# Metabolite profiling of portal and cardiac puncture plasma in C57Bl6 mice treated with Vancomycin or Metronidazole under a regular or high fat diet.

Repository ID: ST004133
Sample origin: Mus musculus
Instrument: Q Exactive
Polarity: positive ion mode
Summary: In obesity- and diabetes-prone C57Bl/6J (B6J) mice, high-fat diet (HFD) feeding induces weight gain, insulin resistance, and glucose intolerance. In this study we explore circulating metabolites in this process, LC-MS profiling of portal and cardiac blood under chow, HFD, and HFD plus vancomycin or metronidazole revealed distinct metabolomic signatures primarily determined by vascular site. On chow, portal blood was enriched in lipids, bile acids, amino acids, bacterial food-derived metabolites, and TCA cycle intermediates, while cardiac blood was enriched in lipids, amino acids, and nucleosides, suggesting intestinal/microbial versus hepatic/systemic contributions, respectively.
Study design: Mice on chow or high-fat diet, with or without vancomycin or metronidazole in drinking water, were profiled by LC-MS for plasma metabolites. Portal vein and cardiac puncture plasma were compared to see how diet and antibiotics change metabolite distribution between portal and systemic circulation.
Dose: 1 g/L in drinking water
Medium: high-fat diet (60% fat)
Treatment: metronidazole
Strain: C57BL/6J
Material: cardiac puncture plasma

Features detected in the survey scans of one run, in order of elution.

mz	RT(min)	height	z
184.072	11.32	9.7e5	-
102.127	11.35	2.3e6	-
118.085	11.35	2.5e5	-
214.646	11.35	3.3e5	2
130.085	11.36	3.0e5	-
79.021	11.42	2.8e6	-
79.021	11.46	2.6e6	-
102.127	11.46	2.1e6	-
118.085	11.47	1.9e5	-
144.981	11.48	2.9e5	-
84.959	11.53	1.8e5	-
357.247	11.53	7.8e5	1
179.127	11.54	2.2e6	2
79.021	11.56	2.8e6	-
163.132	11.58	7.0e5	-
118.064	11.60	1.9e5	-
128.070	11.60	1.8e5	-
171.148	11.63	5.8e5	-
79.021	11.64	2.8e6	-
102.127	11.64	2.4e6	-
79.021	11.66	2.8e6	-
163.132	11.66	6.8e5	-
128.070	11.67	1.7e5	-
167.012	11.70	8.5e5	-
144.981	11.70	3.3e5	-
79.021	11.71	2.7e6	-
100.075	11.72	1.9e5	-
79.021	11.75	2.7e6	-
171.148	11.76	5.8e5	-
128.070	11.77	1.8e5	-
146.164	11.77	1.7e6	-
369.247	11.77	1.8e5	1
185.127	11.78	4.3e5	-
79.021	11.83	2.5e6	-
79.021	11.84	2.7e6	-
163.132	11.89	7.1e5	-
75.100	11.91	4.0e5	-
79.021	11.94	2.7e6	-
132.101	11.95	2.0e5	-
102.127	11.96	2.4e6	-
79.021	12.01	2.7e6	-
163.132	12.04	6.8e5	-
79.021	12.08	2.8e6	-
75.099	12.11	4.3e5	-
102.127	12.14	2.1e6	-
84.959	12.14	1.8e5	-
79.021	12.18	2.7e6	-
75.099	12.21	3.9e5	-
102.127	12.23	2.3e6	-
171.148	12.24	5.6e5	-
126.054	12.25	2.1e5	-
79.021	12.26	2.6e6	-
171.148	12.28	5.5e5	-
79.021	12.28	2.7e6	-
163.132	12.28	7.3e5	-
79.021	12.32	2.8e6	-
118.064	12.32	1.9e5	-
128.070	12.33	1.8e5	-
132.101	12.34	2.0e5	-
146.979	12.35	2.3e5	-
79.021	12.35	2.5e6	-
102.127	12.36	2.3e6	-
144.981	12.36	3.3e5	-
79.021	12.39	2.8e6	-
128.070	12.39	1.9e5	-
79.021	12.45	2.7e6	-
163.132	12.47	7.1e5	-
79.021	12.47	2.5e6	-
128.070	12.50	1.8e5	-
167.012	12.52	6.6e5	-
171.148	12.55	5.9e5	-
79.021	12.57	2.5e6	-
167.012	12.57	7.0e5	-
75.099	12.57	4.3e5	-
141.958	12.60	5.4e5	1
135.101	12.61	2.4e5	-
79.021	12.63	2.6e6	-
79.021	12.66	2.7e6	-
79.021	12.67	2.7e6	-
171.148	12.68	5.4e5	-
79.021	12.71	2.8e6	-
167.012	12.71	7.4e5	-
128.070	12.72	1.8e5	-
75.099	12.73	4.0e5	-
100.075	12.80	1.8e5	-
75.100	12.82	3.7e5	-
125.985	12.83	8.0e5	-
128.070	12.83	1.7e5	-
171.148	12.83	5.5e5	-
167.012	12.85	6.8e5	-
163.132	12.86	7.2e5	-
79.021	12.87	2.6e6	-
126.054	12.89	2.1e5	-
279.684	12.91	1.9e5	-
128.070	12.91	1.8e5	-
75.099	12.92	3.4e5	-
214.077	12.94	1.8e5	-
102.127	12.96	2.2e6	-
75.099	12.96	3.7e5	-
100.075	12.98	1.9e5	-
